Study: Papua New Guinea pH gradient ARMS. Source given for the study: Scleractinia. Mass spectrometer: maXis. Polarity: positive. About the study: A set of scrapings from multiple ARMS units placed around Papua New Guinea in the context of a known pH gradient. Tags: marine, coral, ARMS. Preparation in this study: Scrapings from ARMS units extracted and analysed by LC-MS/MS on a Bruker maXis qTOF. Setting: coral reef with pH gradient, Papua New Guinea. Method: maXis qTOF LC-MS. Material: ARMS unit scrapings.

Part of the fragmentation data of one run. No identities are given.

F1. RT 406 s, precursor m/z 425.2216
[141.067]=0.20
[155.082]=0.15
[157.101]=0.14
[169.097]=0.15
[171.112]=0.15
[179.087]=0.15
[211.146]=0.21
[271.173]=0.20
[309.115]=1.00
[310.118]=0.32
[315.132]=0.14
[327.123]=0.54
[328.130]=0.14
[423.279]=0.18

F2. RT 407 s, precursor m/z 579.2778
[134.057]=0.08
[157.098]=0.08
[293.140]=0.12
[299.207]=0.08
[301.143]=0.10
[309.114]=1.00
[310.118]=0.13
[312.144]=0.08
[315.128]=0.14
[316.146]=0.08
[327.126]=0.33
[348.172]=0.08
[374.892]=0.08
[461.043]=0.08

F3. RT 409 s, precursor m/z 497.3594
[169.088]=0.18
[226.960]=0.27
[235.134]=0.18
[327.224]=0.32
[328.228]=0.17
[329.246]=0.27
[345.242]=0.75
[346.241]=0.29
[372.238]=0.16
[394.260]=0.17
[410.226]=0.17
[429.134]=0.19
[495.340]=1.00
[497.362]=0.99

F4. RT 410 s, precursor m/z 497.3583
[139.079]=0.18
[158.962]=0.19
[161.133]=0.15
[175.109]=0.17
[191.105]=0.16
[345.237]=0.24
[346.253]=0.14
[347.212]=0.14
[355.220]=0.26
[393.341]=0.15
[435.291]=0.14
[462.284]=0.16
[495.342]=0.83
[497.361]=1.00

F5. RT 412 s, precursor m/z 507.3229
[179.137]=0.21
[190.087]=0.16
[200.948]=0.18
[221.949]=0.18
[228.101]=0.18
[347.208]=0.19
[349.236]=0.18
[371.179]=0.18
[403.203]=0.16
[449.300]=0.19
[465.332]=0.29
[488.298]=0.17
[493.222]=0.18
[507.330]=1.00

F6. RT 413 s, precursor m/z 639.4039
[158.957]=0.08
[177.124]=0.08
[217.949]=0.08
[221.131]=0.09
[236.066]=0.09
[248.108]=0.08
[258.253]=0.08
[278.909]=0.10
[444.970]=0.08
[469.283]=0.15
[485.299]=0.19
[486.305]=0.11
[621.395]=0.13
[639.404]=1.00

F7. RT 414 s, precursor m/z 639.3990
[159.965]=0.05
[210.108]=0.07
[265.194]=0.06
[288.931]=0.06
[366.885]=0.06
[371.144]=0.05
[401.246]=0.06
[414.830]=0.05
[436.874]=0.05
[481.303]=0.05
[485.297]=0.24
[486.295]=0.12
[621.401]=0.10
[639.401]=1.00

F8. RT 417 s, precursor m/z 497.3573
[185.129]=0.10
[192.104]=0.11
[247.919]=0.11
[248.189]=0.13
[258.948]=0.10
[286.184]=0.11
[327.233]=0.27
[328.223]=0.25
[412.293]=0.21
[415.130]=0.12
[450.072]=0.13
[479.341]=0.13
[495.348]=0.30
[497.360]=1.00

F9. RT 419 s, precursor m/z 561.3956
[191.150]=0.21
[220.932]=0.16
[249.115]=0.18
[275.122]=0.16
[288.924]=0.25
[294.199]=0.18
[386.181]=0.14
[405.257]=0.27
[444.902]=0.16
[457.670]=0.15
[479.232]=0.16
[492.806]=0.16
[559.402]=0.21
[561.399]=1.00

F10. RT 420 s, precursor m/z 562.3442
[200.947]=0.11
[220.932]=0.20
[271.109]=0.11
[288.920]=0.12
[289.148]=0.11
[297.234]=0.19
[324.883]=0.13
[331.267]=0.12
[366.188]=0.11
[377.846]=0.11
[396.092]=0.12
[479.467]=0.12
[495.328]=0.16
[562.345]=1.00

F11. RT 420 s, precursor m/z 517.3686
[107.961]=0.12
[160.966]=0.09
[198.083]=0.11
[229.079]=0.11
[249.152]=0.10
[327.237]=0.10
[339.842]=0.10
[354.897]=0.10
[451.158]=0.10
[453.163]=0.11
[458.377]=0.12
[466.298]=0.10
[515.389]=0.19
[517.366]=1.00

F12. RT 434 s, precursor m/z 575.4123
[139.144]=0.10
[140.080]=0.10
[156.095]=0.08
[220.934]=0.10
[236.920]=0.10
[288.919]=0.08
[307.198]=0.07
[311.261]=0.09
[389.336]=0.10
[463.316]=0.08
[476.899]=0.10
[495.288]=0.09
[502.927]=0.08
[575.412]=1.00

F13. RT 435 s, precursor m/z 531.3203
[107.971]=0.06
[262.923]=0.10
[273.040]=0.08
[324.887]=0.07
[327.223]=0.06
[330.916]=0.07
[347.175]=0.07
[362.174]=0.07
[441.324]=0.07
[466.375]=0.08
[495.345]=1.00
[496.348]=0.35
[497.369]=0.07
[531.324]=0.31

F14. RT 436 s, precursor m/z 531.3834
[158.965]=0.19
[181.041]=0.22
[248.108]=0.16
[262.918]=0.18
[288.925]=0.18
[324.891]=0.18
[339.274]=0.20
[427.899]=0.20
[457.351]=0.19
[478.126]=0.18
[495.346]=0.86
[496.336]=0.24
[529.394]=0.20
[531.386]=1.00

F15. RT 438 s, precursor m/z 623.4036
[127.109]=0.17
[173.142]=0.19
[204.075]=0.18
[251.164]=0.18
[281.928]=0.20
[295.179]=0.18
[357.234]=0.17
[505.261]=0.20
[573.076]=0.18
[587.390]=0.18
[605.400]=0.21
[606.242]=0.22
[620.442]=0.19
[623.405]=1.00

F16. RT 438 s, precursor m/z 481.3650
[110.970]=0.19
[123.047]=0.16
[138.139]=0.19
[140.965]=0.18
[175.109]=0.33
[207.911]=0.15
[295.324]=0.20
[313.248]=0.38
[327.227]=0.15
[329.243]=0.57
[330.245]=0.21
[397.303]=0.38
[470.702]=0.16
[481.366]=1.00

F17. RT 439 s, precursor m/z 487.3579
[201.956]=0.15
[217.947]=0.13
[233.076]=0.14
[288.925]=0.17
[289.159]=0.13
[290.870]=0.12
[300.907]=0.13
[359.151]=0.12
[371.260]=0.13
[425.844]=0.13
[484.344]=0.12
[485.298]=0.14
[485.337]=0.12
[487.358]=1.00

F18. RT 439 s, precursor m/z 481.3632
[175.109]=0.15
[191.102]=0.21
[194.931]=0.12
[262.931]=0.17
[266.914]=0.18
[284.222]=0.13
[312.249]=0.12
[314.250]=0.21
[329.243]=0.91
[330.251]=0.24
[342.241]=0.12
[397.309]=0.31
[398.301]=0.25
[481.366]=1.00

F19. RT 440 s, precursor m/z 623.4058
[140.142]=0.16
[200.945]=0.22
[295.166]=0.19
[311.220]=0.23
[400.235]=0.16
[425.235]=0.16
[497.808]=0.18
[546.231]=0.25
[549.347]=0.25
[573.218]=0.17
[605.395]=0.19
[606.399]=0.21
[620.425]=0.17
[623.412]=1.00

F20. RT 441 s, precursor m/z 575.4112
[122.106]=0.11
[134.099]=0.10
[181.089]=0.10
[226.950]=0.14
[301.929]=0.11
[320.222]=0.14
[371.147]=0.12
[473.351]=0.13
[495.349]=1.00
[495.416]=0.11
[496.344]=0.27
[539.381]=0.12
[557.300]=0.10
[575.412]=0.85

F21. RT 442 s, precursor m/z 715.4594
[226.944]=0.13
[288.923]=0.11
[305.920]=0.13
[311.926]=0.12
[315.953]=0.10
[343.123]=0.11
[372.914]=0.11
[401.259]=0.20
[424.850]=0.10
[529.389]=0.10
[581.778]=0.10
[593.284]=0.13
[707.679]=0.10
[715.463]=1.00

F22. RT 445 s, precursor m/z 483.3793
[147.120]=0.06
[164.942]=0.05
[187.113]=0.06
[219.084]=0.07
[262.927]=0.06
[269.133]=0.05
[311.250]=0.07
[311.278]=0.06
[468.315]=0.07
[477.168]=0.06
[480.251]=0.06
[481.290]=0.07
[481.351]=0.09
[483.381]=1.00

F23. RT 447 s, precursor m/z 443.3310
[237.063]=0.14
[246.914]=0.13
[272.139]=0.07
[303.078]=0.11
[317.198]=0.13
[318.870]=0.11
[329.241]=0.16
[341.229]=0.10
[379.200]=0.10
[379.270]=0.16
[401.178]=0.09
[401.206]=0.09
[427.330]=0.13
[443.331]=1.00

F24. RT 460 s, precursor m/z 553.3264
[158.962]=0.11
[169.098]=0.09
[195.049]=0.11
[210.926]=0.14
[295.114]=0.11
[320.881]=0.11
[330.909]=0.10
[363.280]=0.09
[373.221]=0.11
[492.876]=0.09
[513.216]=0.13
[550.264]=0.18
[551.234]=0.11
[553.329]=1.00

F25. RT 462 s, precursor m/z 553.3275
[158.955]=0.09
[160.964]=0.10
[195.100]=0.11
[226.943]=0.08
[262.925]=0.08
[297.228]=0.09
[344.884]=0.13
[348.987]=0.10
[392.871]=0.09
[429.333]=0.09
[495.187]=0.08
[497.373]=0.12
[550.259]=0.13
[553.335]=1.00

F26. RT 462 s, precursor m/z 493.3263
[108.054]=0.14
[173.073]=0.16
[176.115]=0.37
[184.074]=0.15
[187.074]=0.12
[187.146]=0.13
[222.180]=0.14
[229.194]=0.12
[283.206]=0.12
[340.200]=0.19
[340.896]=0.12
[419.341]=0.22
[451.311]=0.26
[493.329]=1.00

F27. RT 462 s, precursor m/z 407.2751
[105.069]=0.22
[111.005]=0.19
[131.088]=0.21
[173.079]=0.14
[176.000]=0.25
[202.933]=0.14
[203.180]=0.16
[281.183]=0.17
[290.063]=0.15
[295.148]=0.12
[296.155]=0.10
[404.354]=0.09
[405.296]=0.09
[407.276]=1.00

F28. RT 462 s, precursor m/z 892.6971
[226.946]=0.20
[326.274]=0.14
[414.847]=0.17
[469.916]=0.18
[485.860]=0.13
[488.892]=0.11
[509.290]=0.11
[537.350]=1.00
[538.355]=0.39
[539.401]=0.13
[619.835]=0.18
[703.830]=0.14
[786.607]=0.11
[828.328]=0.11

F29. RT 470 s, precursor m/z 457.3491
[107.049]=0.15
[194.930]=0.13
[216.931]=0.14
[220.932]=0.17
[255.211]=0.14
[265.966]=0.22
[287.195]=0.14
[297.952]=0.12
[312.143]=0.11
[320.208]=0.12
[371.302]=0.12
[387.273]=0.10
[455.259]=0.12
[457.351]=1.00

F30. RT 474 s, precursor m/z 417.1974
[105.956]=0.12
[132.906]=0.15
[197.045]=0.10
[232.981]=0.13
[234.296]=0.07
[281.093]=0.14
[313.213]=0.13
[339.292]=0.11
[344.842]=0.10
[349.210]=1.00
[350.210]=0.48
[351.213]=0.17
[415.313]=0.14
[415.402]=0.15
